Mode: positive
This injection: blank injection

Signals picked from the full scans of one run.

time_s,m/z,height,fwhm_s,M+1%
938,133.097,8.2e3,25,-
938,147.055,7.6e3,17,-
938,170.056,7.4e3,18,-
940,234.917,6.1e4,27,-
940,194.115,2.6e4,23,-
940,250.891,1.4e4,56,-
940,232.911,1.3e4,103,-
940,380.900,9.5e3,15,-
940,130.061,9.3e3,23,-
940,146.925,8.6e3,35,-
942,168.946,1.0e5,33,-
942,274.910,4.0e4,23,-
942,239.089,3.8e4,97,-
942,106.972,3.6e4,23,-
942,186.944,3.0e4,145,-
942,220.142,1.1e4,50,-
942,140.070,1.0e4,14,-
942,105.070,1.0e4,62,-
942,180.964,8.2e3,21,-
942,203.223,7.4e3,17,-
944,405.199,3.3e4,238,-
944,296.918,2.2e4,19,-
944,340.881,1.5e4,25,-
944,318.899,1.4e4,25,-
944,244.154,1.0e4,21,-
944,190.107,7.3e3,31,-
946,142.061,9.6e3,15,-
946,215.102,8.2e3,25,-
946,151.112,7.5e3,17,-
948,230.916,3.3e4,130,-
948,118.082,2.6e4,19,-
948,208.939,2.5e4,29,-
948,226.936,2.2e4,38,-
948,221.126,2.2e4,101,-
948,270.908,1.6e4,53,-
948,274.936,1.5e4,37,-
948,292.908,1.4e4,31,-
948,142.097,1.3e4,349,-
948,271.942,1.1e4,78,-
948,227.211,1.1e4,23,-
948,140.070,1.1e4,10,-
948,125.060,1.1e4,37,-
948,177.055,9.6e3,17,-
950,144.982,1.1e5,31,-
950,202.922,3.5e4,66,-
950,202.144,2.3e4,264,-
950,140.971,1.9e4,163,-
950,78.956,1.8e4,119,-
950,159.113,1.5e4,234,-
950,132.081,1.4e4,40,-
950,147.998,1.4e4,33,-
950,119.085,1.2e4,31,-
950,134.081,1.1e4,17,-
950,203.975,1.1e4,74,-
950,110.105,1.0e4,21,-
950,173.092,1.0e4,25,-
953,196.118,2.1e4,389,-
953,206.102,1.1e4,42,-
953,537.165,1.1e4,44,-
953,161.050,9.5e3,40,-
953,114.055,9.3e3,42,-
953,388.253,9.2e3,17,-
955,176.139,8.1e3,23,-
957,111.081,1.2e4,105,-
957,111.017,1.2e4,31,-
957,121.101,1.1e4,43,-
957,178.086,8.3e3,10,-
959,127.061,8.9e4,29,-
959,211.133,1.2e4,108,-
959,162.929,9.9e3,42,-
959,132.065,9.7e3,23,-
959,122.547,8.7e3,14,-
959,227.127,8.0e3,19,-
961,212.084,1.9e4,64,-
961,212.033,1.8e4,212,-
961,257.153,1.3e4,10,-
961,149.128,1.1e4,12,-
961,241.179,9.7e3,21,-
961,208.021,9.6e3,17,-
961,191.128,9.2e3,14,-
961,258.206,7.9e3,19,-
963,421.173,1.3e4,78,-
965,142.948,1.8e4,220,-
965,189.160,1.0e4,29,-
965,272.185,7.9e3,19,-
967,296.045,1.7e4,143,-
967,156.040,1.4e4,54,-
967,208.154,8.4e3,25,-
967,172.129,8.3e3,19,-
967,142.061,8.1e3,17,-
969,228.159,1.1e4,19,-
969,240.143,9.8e3,21,-
969,157.170,9.5e3,33,-
969,257.148,9.4e3,11,-
971,123.081,2.9e4,19,-
971,212.105,2.3e4,83,-
971,283.282,8.2e3,13,-
971,222.149,7.3e3,25,-
973,200.012,7.9e3,23,-
975,198.112,1.1e4,44,-
